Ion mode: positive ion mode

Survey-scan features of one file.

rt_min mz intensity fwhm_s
9.05 218.148 2.5e3 3
9.05 204.121 2.8e3 14
9.07 455.312 5.3e3 7
9.11 176.118 2.8e3 8
9.14 280.098 2.5e3 4
9.15 270.279 3.2e3 18
9.17 220.026 5.3e3 2
9.17 190.105 3.3e3 3
9.17 247.163 2.5e3 6
9.18 230.141 3.0e3 2
9.18 175.098 2.3e3 12
9.19 220.023 5.9e3 8
9.21 167.094 2.4e3 11
9.22 620.429 3.4e3 2
9.23 236.070 4.1e3 12
9.24 236.073 4.1e3 5
9.24 188.957 4.8e3 60
9.25 204.124 2.5e3 34
9.27 235.040 2.4e3 3
9.27 218.148 2.3e3 4
9.29 362.899 2.6e3 6
9.30 229.139 8.5e3 6
9.32 190.957 4.3e3 58
9.32 176.116 2.4e3 11
9.34 220.026 5.5e3 7
9.34 245.099 3.2e3 11
9.34 360.904 2.3e3 61
9.35 248.059 3.2e3 2
9.35 151.087 2.4e3 7
9.36 229.142 8.1e3 2
9.37 230.141 3.0e3 5
9.38 760.576 4.3e3 1
9.39 245.099 3.1e3 7
9.40 139.095 2.9e3 6
9.41 236.073 4.6e3 2
9.41 177.115 2.5e3 3
9.42 248.055 3.7e3 11
9.42 362.900 2.7e3 3
9.43 218.148 2.5e3 1
9.45 362.906 2.7e3 12
9.50 338.343 1.4e4 1
9.50 310.313 1.1e4 2
9.50 140.999 9.2e3 1
9.50 316.928 7.7e3 2
9.50 280.097 6.0e3 2
9.50 318.928 5.2e3 2
9.50 382.310 3.1e3 2
9.50 132.057 2.9e3 2
9.50 192.941 2.8e3 2
9.50 225.197 2.7e3 2
9.51 139.988 4.5e3 20
9.51 218.148 3.1e3 5
9.51 175.096 2.6e3 14
9.52 229.139 1.0e4 14
9.52 532.383 6.6e3 26
9.52 760.582 5.2e3 10
9.52 357.137 3.4e3 24
9.52 362.899 2.5e3 4
9.52 620.437 4.4e3 39
9.52 450.286 3.7e3 3
9.53 236.073 5.2e3 8
9.53 247.167 3.1e3 19
9.53 215.093 2.2e3 84
9.54 230.141 3.0e3 3
9.56 532.403 9.4e3 2
9.56 533.399 3.1e3 5
9.56 761.592 2.4e3 9
9.57 220.023 5.6e3 16
9.57 139.096 3.3e3 69
9.58 236.070 4.9e3 11
9.58 175.099 2.5e3 19
9.59 220.026 5.6e3 2
9.59 248.055 4.1e3 6
9.60 126.066 2.3e3 26
9.61 229.142 8.9e3 10
9.61 235.043 2.7e3 20
9.64 248.055 3.2e3 2
9.64 782.570 4.3e3 3
9.68 338.346 2.4e3 6
9.69 236.073 5.4e3 10
9.69 230.141 3.1e3 5
9.72 760.581 5.0e3 39
9.76 357.140 2.9e3 3
9.77 204.121 2.3e3 5
9.79 229.142 9.2e3 3
9.81 218.148 2.7e3 3
9.81 139.985 2.3e3 2
9.83 248.055 3.5e3 17
9.84 248.059 3.3e3 2
9.85 236.070 5.4e3 4
9.86 230.141 3.1e3 10
9.86 301.074 2.4e3 17
9.86 280.095 2.3e3 8
9.88 236.073 5.4e3 2
9.89 175.095 2.2e3 3
9.89 280.098 2.4e3 4
9.91 229.139 8.4e3 3
9.91 247.163 3.1e3 7
9.92 229.142 9.1e3 5
9.92 189.117 3.8e3 3
9.93 245.102 3.0e3 3
9.95 301.072 2.3e3 2
9.96 230.138 3.2e3 3
9.99 428.335 2.7e3 32
10.00 338.341 9.8e3 2
10.00 141.002 9.6e3 2
10.00 310.311 9.2e3 2
10.00 280.095 6.0e3 4
10.00 167.992 5.8e3 2
10.00 346.254 4.5e3 2
10.00 318.926 2.8e3 3
10.00 122.096 2.6e3 9
10.01 236.073 6.0e3 10
10.01 494.316 3.9e3 51
10.01 783.569 2.7e3 26
10.01 229.139 1.1e4 17
10.01 625.391 3.7e3 88
10.02 359.241 5.7e3 29
10.02 357.137 3.4e3 26
10.03 204.126 2.4e3 4
10.04 472.367 2.4e3 9
10.04 243.941 2.3e3 3
10.05 218.151 3.0e3 8
10.06 248.055 3.4e3 5
10.06 664.465 3.0e3 15
10.08 236.070 5.9e3 5
10.08 354.282 2.3e3 36
10.10 664.458 2.5e3 13
10.10 472.359 2.4e3 8
10.11 204.122 2.3e3 12
10.12 220.023 5.6e3 8
10.12 280.095 2.4e3 3
10.15 301.073 2.4e3 6
10.15 261.130 1.4e4 19
10.15 218.151 3.2e3 12
10.16 444.331 3.2e3 47
10.16 230.138 2.9e3 4
10.16 362.920 2.4e3 2
10.18 428.335 2.8e3 15
10.19 175.097 2.5e3 19
10.19 533.389 2.3e3 42
10.19 236.070 5.3e3 3
10.19 204.125 2.3e3 3
10.20 248.055 3.5e3 6
10.21 430.378 6.9e3 5
10.21 429.371 6.9e3 5
10.21 280.095 2.4e3 4
10.22 349.182 3.7e3 9
10.22 230.141 3.2e3 4
10.23 301.076 2.5e3 5
10.25 229.142 9.6e3 9
10.25 220.023 5.6e3 2
10.25 247.167 4.1e3 18
10.25 362.921 2.8e3 11
10.25 538.343 2.8e3 47
10.26 430.919 3.2e3 3
10.26 236.070 5.9e3 5
10.26 760.587 3.4e3 3
10.26 472.360 2.4e3 6
10.26 301.073 2.3e3 4
10.27 248.059 3.3e3 2
10.28 229.139 8.6e3 8
10.36 625.389 2.5e3 3
10.37 218.151 3.1e3 3
10.40 247.167 3.8e3 3
10.42 248.055 3.1e3 13
10.42 220.026 5.2e3 6
10.43 245.099 3.5e3 57
10.45 236.070 6.6e3 11
10.47 220.023 5.3e3 6
10.48 188.957 2.5e3 31
10.49 164.117 6.0e3 11
10.49 137.107 5.3e3 144
10.49 152.117 4.5e3 11
10.50 132.101 2.3e3 8
10.50 141.000 1.2e4 1
10.50 310.312 8.1e3 2
10.50 280.096 7.1e3 2
10.50 167.993 6.9e3 3
10.50 393.209 6.3e3 2
10.50 316.927 4.8e3 1
10.50 318.929 4.3e3 2
10.50 382.314 2.8e3 2
10.51 217.107 1.3e4 2
10.51 216.125 2.9e3 5
10.51 208.118 2.3e3 2
10.51 135.091 2.3e3 15
10.51 150.102 1.2e4 7
10.51 274.273 5.2e3 5
10.51 133.074 3.1e3 61
10.51 180.112 2.8e3 3
10.51 147.090 2.5e3 13
10.51 153.111 2.3e3 7
10.52 109.075 9.1e3 146
10.52 139.098 4.1e3 7
10.52 126.066 3.0e3 23
10.53 179.126 2.7e3 3
10.54 151.095 2.5e3 10
10.55 139.095 3.9e3 2
10.55 152.087 3.1e3 3
